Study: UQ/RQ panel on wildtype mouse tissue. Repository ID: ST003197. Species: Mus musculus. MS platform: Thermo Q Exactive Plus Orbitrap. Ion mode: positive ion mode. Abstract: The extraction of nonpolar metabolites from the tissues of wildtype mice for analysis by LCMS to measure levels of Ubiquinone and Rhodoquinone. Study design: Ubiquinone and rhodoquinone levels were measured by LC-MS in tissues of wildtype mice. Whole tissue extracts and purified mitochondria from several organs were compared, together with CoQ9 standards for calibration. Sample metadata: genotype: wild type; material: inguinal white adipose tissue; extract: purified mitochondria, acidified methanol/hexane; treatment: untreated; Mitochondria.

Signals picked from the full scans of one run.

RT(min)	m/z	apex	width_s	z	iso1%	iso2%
8.24	969.740	2.7e4	18	-	-	-
8.24	933.700	2.2e4	1	-	-	-
8.24	679.483	4.3e4	62	-	-	-
8.24	883.673	2.2e4	3	-	-	-
8.24	900.769	2.2e4	1	-	-	-
8.24	669.423	2.0e4	22	-	-	-
8.24	796.527	1.8e4	5	-	-	-
8.24	887.698	1.7e4	1	-	-	-
8.24	811.558	1.7e4	1	-	-	-
8.24	940.732	1.4e4	7	-	-	-
8.25	605.420	1.6e4	6	-	-	-
8.25	713.443	1.5e4	9	-	-	-
8.25	690.525	1.5e4	6	-	-	-
8.25	935.851	2.4e4	2	-	-	-
8.25	689.522	1.4e4	2	-	-	-
8.25	601.466	1.8e4	4	-	-	-
8.25	767.527	1.4e4	2	-	-	-
8.25	995.764	1.8e4	8	-	-	-
8.25	792.586	1.8e4	2	-	-	-
8.25	884.787	1.7e4	2	-	-	-
8.26	748.555	1.9e4	3	-	-	-
8.26	738.540	1.5e4	1	-	-	-
8.26	791.559	1.4e4	1	-	-	-
8.26	887.683	1.4e4	1	-	-	-
8.26	750.529	2.2e4	2	-	-	-
8.26	861.587	1.4e4	1	-	-	-
8.26	702.536	2.0e4	3	-	-	-
8.26	727.465	1.9e4	2	1	38	-
8.26	970.748	1.5e4	9	-	-	-
8.27	677.473	1.7e4	3	-	-	-
8.27	884.670	1.6e4	1	-	-	-
8.27	746.559	1.6e4	6	-	-	-
8.27	900.763	3.0e4	2	-	-	-
8.27	911.716	2.9e4	2	-	-	-
8.27	751.529	1.8e4	5	-	-	-
8.27	617.471	1.8e4	30	-	-	-
8.27	930.870	1.6e4	2	-	-	-
8.27	908.672	1.4e4	1	-	-	-
8.27	883.805	3.8e4	1	1	59	-
8.27	994.760	1.8e4	2	-	-	-
8.27	887.696	1.4e4	1	-	-	-
8.28	702.522	1.8e4	1	-	-	-
8.28	839.646	1.5e4	2	-	-	-
8.28	750.522	2.0e4	2	-	-	-
8.28	775.587	1.7e4	2	-	-	-
8.28	661.496	2.2e4	2	-	-	-
8.28	767.524	1.3e4	1	-	-	-
8.29	710.518	1.7e4	1	-	-	-
8.29	738.546	1.4e4	5	-	-	-
8.29	788.608	1.9e4	9	-	-	-
8.29	796.540	1.8e4	2	-	-	-
8.29	814.627	1.4e4	1	-	-	-
8.29	968.749	2.4e4	9	-	-	-
8.29	750.527	2.2e4	1	-	-	-
8.29	935.706	2.0e4	2	-	-	-
8.29	727.455	1.8e4	1	-	-	-
8.29	677.487	1.7e4	2	-	-	-
8.30	911.789	2.7e4	1	-	-	-
8.30	705.514	1.5e4	5	-	-	-
8.30	659.519	1.3e4	2	-	-	-
8.30	912.707	2.0e4	2	-	-	-
8.30	689.528	1.7e4	14	-	-	-
8.30	648.473	1.6e4	11	-	-	-
8.30	730.563	2.0e4	9	-	-	-
8.30	930.855	1.6e4	4	-	-	-
8.30	753.513	1.9e4	12	-	-	-
8.30	702.535	1.8e4	2	-	-	-
8.30	938.723	1.8e4	4	-	-	-
8.30	908.679	1.7e4	2	-	-	-
8.30	773.431	1.7e4	2	-	-	-
8.30	994.763	1.4e4	2	-	-	-
8.31	693.471	1.4e4	3	-	-	-
8.31	811.560	1.6e4	4	-	-	-
8.31	793.579	1.4e4	1	-	-	-
8.31	911.715	2.6e4	1	-	-	-
8.31	901.749	2.2e4	4	-	-	-
8.31	632.647	1.4e4	2	-	-	-
8.32	639.605	1.6e4	1	-	-	-
8.32	710.512	2.3e4	23	-	-	-
8.32	792.595	2.3e4	10	-	-	-
8.32	773.447	1.9e4	3	1	43	-
8.32	908.687	1.9e4	1	-	-	-
8.32	889.665	1.9e4	3	-	-	-
8.32	881.650	1.8e4	9	-	-	-
8.32	791.549	1.7e4	5	-	-	-
8.32	931.682	1.7e4	8	1	58	-
8.32	861.596	1.7e4	5	1	59	-
8.32	601.477	1.6e4	1	-	-	-
8.32	689.536	1.6e4	2	-	-	-
8.32	719.545	1.5e4	3	-	-	-
8.32	946.727	1.5e4	4	-	-	-
8.32	903.737	1.4e4	2	-	-	-
8.32	811.573	1.4e4	3	-	-	-
8.32	853.736	1.4e4	5	-	-	-
8.32	916.682	1.3e4	2	-	-	-
8.32	703.544	1.3e4	2	-	-	-
8.32	885.675	2.4e4	5	-	-	-
8.32	630.619	2.0e4	23	-	-	-
8.32	605.421	1.9e4	5	-	-	-
8.32	886.694	1.8e4	7	-	-	-
8.32	780.556	1.5e4	3	-	-	-
8.32	763.553	1.4e4	10	-	-	-
8.33	900.760	4.4e4	11	1	51	-
8.33	868.692	2.7e4	2	-	-	-
8.33	732.556	2.3e4	24	-	-	-
8.33	793.597	2.2e4	20	-	-	-
8.33	841.680	2.0e4	6	1	77	-
8.33	702.524	2.0e4	1	-	-	-
8.33	942.713	1.6e4	2	-	-	-
8.33	659.510	1.3e4	3	-	-	-
8.33	753.519	1.7e4	1	-	-	-
8.33	908.676	2.3e4	11	-	-	-
8.33	881.630	1.8e4	1	-	-	-
8.33	907.845	1.7e4	13	-	-	-
8.33	677.483	1.6e4	3	-	-	-
8.33	932.869	1.9e4	3	-	-	-
8.33	656.527	1.5e4	11	-	-	-
8.34	885.662	1.9e4	2	-	-	-
8.34	934.697	1.5e4	4	-	-	-
8.35	879.810	2.2e4	11	-	-	-
8.35	911.709	4.0e4	1	-	-	-
8.35	621.443	3.6e4	95	-	-	-
8.35	901.747	2.1e4	2	-	-	-
8.35	835.572	1.9e4	9	-	-	-
8.35	601.467	1.7e4	3	-	-	-
8.35	777.587	1.5e4	3	-	-	-
8.35	910.259	1.3e4	5	1	55	-
8.35	748.554	2.0e4	5	-	-	-
8.35	879.603	1.8e4	2	-	-	-
8.35	673.542	1.7e4	2	-	-	-
8.35	700.560	1.6e4	9	-	-	-
8.35	774.588	1.5e4	4	-	-	-
8.35	882.658	1.4e4	3	-	-	-
8.35	813.615	1.4e4	4	-	-	-
8.35	905.637	1.4e4	2	-	-	-
8.35	911.692	4.5e4	2	-	-	-
8.35	915.688	3.0e4	14	-	-	-
8.35	871.722	2.8e4	9	-	-	-
8.35	945.725	2.1e4	9	-	-	-
8.35	841.669	1.9e4	1	1	56	-
8.35	942.724	1.8e4	7	-	-	-
8.35	753.508	1.7e4	2	-	-	-
8.35	872.763	1.5e4	3	-	-	-
8.35	843.681	1.4e4	3	-	-	-
8.35	965.714	1.4e4	2	-	-	-
8.35	952.760	1.4e4	2	-	-	-
8.36	878.833	4.4e4	11	-	-	-
8.36	767.533	1.6e4	7	-	-	-
8.36	775.584	1.5e4	3	-	-	-
8.36	648.473	1.4e4	1	-	-	-
8.36	910.793	3.4e4	3	-	-	-
8.36	751.539	1.7e4	2	-	-	-
8.36	733.550	1.6e4	6	-	-	-
8.36	939.723	2.5e4	4	-	-	-
8.36	645.507	2.0e4	13	-	-	-
8.36	887.694	1.6e4	4	-	-	-
8.36	693.465	1.6e4	2	-	-	-
8.36	615.482	1.4e4	14	-	-	-
8.37	914.732	1.7e4	3	-	-	-
8.37	774.584	1.3e4	4	-	-	-
8.37	673.533	1.6e4	1	-	-	-
8.37	639.605	1.7e4	2	-	-	-
8.37	944.726	1.9e4	7	-	-	-
8.37	931.682	1.9e4	4	-	-	-
8.37	767.526	1.7e4	2	-	-	-
8.38	694.495	1.4e4	2	-	-	-
8.38	968.743	2.1e4	7	-	-	-
8.38	901.752	2.3e4	6	-	-	-
8.38	908.688	1.6e4	2	-	-	-
8.38	839.643	1.5e4	8	-	-	-
8.39	909.682	3.4e4	2	-	-	-
8.39	871.721	2.9e4	4	-	-	-
8.39	605.534	2.1e4	5	-	-	-
8.39	748.551	2.0e4	7	-	-	-
8.39	879.628	1.8e4	3	-	-	-
8.39	639.616	1.6e4	4	-	-	-
8.39	814.637	1.5e4	4	-	-	-
8.39	872.764	1.5e4	3	-	-	-
8.39	777.578	1.5e4	3	-	-	-
8.39	775.575	1.3e4	2	-	-	-
8.39	727.461	2.0e4	13	-	-	-
8.39	760.580	1.9e4	17	1	75	-
8.39	811.573	1.5e4	3	-	-	-
8.39	909.799	4.4e4	2	-	-	-
8.39	719.546	1.5e4	6	-	-	-
8.39	647.470	1.3e4	7	-	-	-
8.39	669.419	1.7e4	1	-	-	-
8.39	863.621	1.7e4	14	-	-	-
8.39	866.684	1.5e4	4	-	-	-
8.40	762.560	1.8e4	51	-	-	-
8.40	690.526	1.6e4	4	-	-	-
8.40	932.873	1.4e4	5	-	-	-
8.40	762.554	1.6e4	2	-	-	-
8.40	677.484	1.8e4	10	-	-	-
8.40	707.491	1.4e4	5	-	-	-
8.41	907.664	4.2e4	27	-	-	-
8.41	941.718	3.0e4	8	-	-	-
8.41	865.669	2.6e4	5	-	-	-
8.41	910.693	2.4e4	3	-	-	-
8.41	617.470	2.1e4	4	-	-	-
8.41	793.592	1.9e4	5	1	45	-
8.41	872.772	1.6e4	4	-	-	-
8.41	857.664	1.6e4	14	-	-	-
8.41	880.631	1.5e4	2	-	-	-
8.41	639.617	1.5e4	1	-	-	-
8.41	914.714	1.5e4	1	-	-	-
8.41	747.536	1.4e4	7	-	-	-
8.41	883.772	4.8e4	1	-	-	-
8.41	642.514	2.9e4	99	-	-	-
8.41	939.713	2.4e4	1	-	-	-
8.41	931.673	1.8e4	2	1	55	-
8.41	837.587	1.7e4	3	-	-	-
8.41	700.558	1.6e4	6	-	-	-
8.41	705.514	1.5e4	8	-	-	-
8.41	749.540	1.4e4	2	-	-	-
8.41	753.516	1.9e4	2	-	-	-
8.41	734.815	1.6e4	35	-	-	-
8.41	749.553	1.3e4	2	-	-	-
8.42	635.467	2.6e4	2	1	35	-
8.42	942.717	2.3e4	7	-	-	-
8.42	886.702	2.3e4	2	1	79	-
8.42	969.734	2.2e4	3	-	-	-
8.42	788.613	1.8e4	3	1	47	-
8.42	605.431	1.7e4	1	-	-	-
8.42	791.554	1.7e4	3	-	-	-
8.42	659.522	1.6e4	2	-	-	-
8.42	946.724	1.5e4	7	-	-	-
8.42	843.698	1.3e4	2	-	-	-
8.42	937.716	4.1e4	51	-	-	-
8.42	924.758	3.3e4	6	-	-	-
8.42	835.570	2.1e4	6	1	69	-
8.42	773.429	1.9e4	4	-	-	-
8.42	796.527	1.9e4	10	-	-	-
8.42	767.534	1.7e4	3	-	-	-
8.42	677.474	1.5e4	2	-	-	-
8.42	713.444	1.5e4	14	-	-	-
8.42	721.500	1.4e4	10	-	-	-
8.42	943.715	3.0e4	20	-	-	-
8.42	889.666	2.0e4	7	-	-	-
8.42	702.523	1.9e4	2	1	54	-
8.42	819.593	1.7e4	12	-	-	-
8.42	931.690	1.5e4	4	-	-	-
8.43	775.583	1.7e4	2	-	-	-
8.43	601.473	1.7e4	1	-	-	-
8.43	751.531	2.2e4	3	-	-	-
8.43	629.502	1.6e4	25	-	-	-
8.43	648.480	1.4e4	2	-	-	-
8.44	731.480	1.8e4	1	-	-	-
8.44	944.716	1.5e4	3	-	-	-
8.44	839.650	1.3e4	3	-	-	-
8.44	601.465	1.6e4	1	-	-	-
8.45	885.687	3.0e4	2	-	-	-
8.45	879.604	2.0e4	2	-	-	-
8.45	753.514	1.8e4	3	-	-	-
8.45	746.557	1.5e4	11	-	-	-
8.45	940.739	1.4e4	1	-	-	-
8.45	883.776	3.4e4	2	-	-	-
8.45	689.535	1.4e4	1	-	-	-
8.45	886.688	1.5e4	1	-	-	-
8.46	702.535	2.2e4	15	-	-	-
8.46	967.716	1.7e4	9	-	-	-
8.46	927.733	1.6e4	2	-	-	-
8.46	811.574	1.6e4	3	-	-	-
8.46	615.483	1.4e4	18	-	-	-
8.46	647.470	1.3e4	8	-	-	-
8.46	682.486	1.9e4	12	-	-	-
8.46	601.475	1.7e4	1	-	-	-
8.46	625.396	2.0e4	3	-	-	-
8.46	884.795	1.5e4	2	-	-	-
8.46	904.858	1.7e4	2	-	-	-
8.46	787.599	1.3e4	2	-	-	-
8.47	717.555	1.5e4	30	-	-	-
8.48	871.722	2.5e4	1	-	-	-
8.48	872.753	1.6e4	3	-	-	-
8.48	619.438	1.6e4	9	-	-	-
8.48	880.608	1.6e4	1	-	-	-
8.48	792.593	2.3e4	9	-	-	-
8.48	601.464	1.8e4	3	-	-	-
8.48	791.549	1.7e4	14	-	-	-
8.48	738.540	1.6e4	17	-	-	-
8.48	659.510	1.4e4	7	-	-	-
8.48	689.535	1.4e4	1	-	-	-
8.49	883.651	3.0e4	2	-	-	-
8.49	938.723	2.5e4	15	-	-	-
8.49	879.603	2.5e4	2	-	-	-
8.49	889.671	2.2e4	2	-	-	-
8.49	841.683	2.0e4	3	-	-	-
8.49	886.705	2.0e4	1	1	64	-
8.49	835.574	2.0e4	4	-	-	-
8.49	773.446	1.9e4	2	1	44	-
8.49	882.654	1.9e4	3	-	-	-
8.49	605.421	1.8e4	8	-	-	-
8.49	767.531	1.8e4	8	-	-	-
8.49	914.727	1.8e4	5	-	-	-
8.49	837.587	1.7e4	1	-	-	-
8.49	689.525	1.7e4	2	-	-	-
8.49	693.472	1.5e4	2	-	-	-
8.49	775.579	1.5e4	3	-	-	-
8.49	878.816	1.5e4	4	-	-	-
8.49	814.642	1.4e4	12	-	-	-
8.49	704.519	1.8e4	44	-	-	-
8.49	649.446	1.7e4	6	-	-	-
8.49	774.586	1.7e4	6	-	-	-
8.49	666.464	1.5e4	15	-	-	-
8.49	746.566	1.4e4	1	-	-	-
8.49	732.547	1.9e4	2	-	-	-
8.49	969.727	1.6e4	3	1	69	-
8.49	832.640	1.4e4	5	-	-	-
8.50	934.882	2.4e4	37	-	-	-
8.50	861.599	1.6e4	14	-	-	-
8.50	838.615	1.3e4	5	-	-	-
8.50	748.554	1.9e4	7	-	-	-
8.50	883.786	1.4e4	2	-	-	-
8.50	857.654	1.4e4	4	-	-	-
8.51	686.433	3.6e4	82	-	-	-
8.51	719.551	1.4e4	3	-	-	-
8.51	861.585	1.3e4	1	-	-	-
8.52	941.708	2.0e4	1	-	-	-
8.52	789.899	1.6e4	69	-	-	-
8.52	944.725	1.4e4	3	-	-	-
8.52	787.588	1.3e4	1	-	-	-
8.52	884.668	2.7e4	1	-	-	-
8.52	879.601	2.3e4	1	-	-	-
8.52	669.425	2.2e4	13	-	-	-
8.52	881.649	2.1e4	2	1	74	-
8.52	751.529	2.0e4	11	-	-	-
8.52	617.471	1.7e4	6	-	-	-
8.52	863.611	1.7e4	1	-	-	-
8.52	858.668	1.7e4	7	-	-	-
8.52	753.507	1.7e4	3	-	-	-
8.52	632.651	1.6e4	1	-	-	-
8.52	639.616	1.6e4	5	-	-	-
8.52	817.466	1.5e4	10	-	-	-
8.52	610.616	4.6e4	70	-	-	-
8.52	881.633	1.8e4	3	-	-	-
8.52	914.737	1.6e4	2	-	-	-
8.53	866.681	1.6e4	6	-	-	-
8.53	747.547	1.4e4	2	-	-	-
8.53	841.675	1.8e4	2	1	78	-
8.53	900.775	1.7e4	1	-	-	-
8.53	717.553	1.4e4	7	-	-	-
8.53	870.714	3.5e4	23	-	-	-
8.53	908.674	2.4e4	9	-	-	-
8.53	945.722	2.0e4	7	-	-	-
8.53	648.472	1.7e4	3	-	-	-
8.53	944.709	1.6e4	1	-	-	-
8.53	916.684	1.6e4	1	-	-	-
8.53	903.736	1.6e4	14	-	-	-
8.53	857.662	1.5e4	2	-	-	-
8.53	951.682	1.4e4	2	-	-	-
8.54	774.584	1.5e4	6	-	-	-
8.54	839.641	1.6e4	6	-	-	-
8.54	689.527	1.6e4	10	-	-	-
8.54	753.517	1.5e4	4	-	-	-
8.55	906.870	2.8e4	8	-	-	-
8.55	931.684	1.9e4	4	-	-	-
8.55	819.599	1.5e4	3	-	-	-
8.55	731.485	2.2e4	12	-	-	-
8.55	761.577	1.4e4	6	-	-	-
8.56	887.689	1.5e4	8	-	-	-
8.56	942.710	1.4e4	2	-	-	-
8.56	915.691	2.5e4	5	-	-	-
8.56	673.527	1.6e4	5	-	-	-
8.57	639.617	1.6e4	1	-	-	-
8.57	841.677	1.8e4	1	-	-	-
8.57	639.411	1.4e4	7	-	-	-
8.57	819.590	1.4e4	3	-	-	-
8.57	837.574	1.3e4	1	-	-	-
8.57	793.595	1.7e4	10	-	-	-
8.57	788.605	1.7e4	1	-	-	-
8.57	706.512	1.4e4	16	-	-	-
8.58	744.581	1.7e4	22	-	-	-
8.58	625.404	1.7e4	2	-	-	-
8.58	673.538	1.6e4	3	-	-	-
8.58	690.525	1.5e4	7	-	-	-
8.58	881.642	2.0e4	2	-	-	-
8.58	605.419	1.6e4	1	-	-	-
8.58	601.466	1.9e4	6	-	-	-
8.58	925.754	2.8e4	4	-	-	-
8.58	899.759	2.6e4	1	-	-	-
8.58	944.713	1.6e4	3	-	-	-
8.58	645.514	1.5e4	1	-	-	-
8.58	836.582	1.4e4	9	-	-	-
8.59	913.718	2.6e4	4	-	-	-
8.59	863.623	1.7e4	9	-	-	-
8.59	776.573	1.3e4	1	-	-	-
8.59	633.456	1.4e4	6	-	-	-
8.60	871.724	2.8e4	9	-	-	-
8.60	835.572	1.9e4	4	-	-	-
8.60	900.796	1.6e4	6	-	-	-
8.60	951.689	1.4e4	3	-	-	-
8.60	899.749	2.3e4	3	-	-	-
8.60	945.725	1.9e4	4	-	-	-
8.60	639.603	1.9e4	2	-	-	-
8.60	732.555	1.9e4	4	-	-	-
8.60	866.682	1.8e4	6	-	-	-
8.60	796.545	1.6e4	2	-	-	-
8.60	775.581	1.5e4	5	-	-	-
8.60	942.713	1.4e4	3	-	-	-
8.60	944.725	1.3e4	2	-	-	-
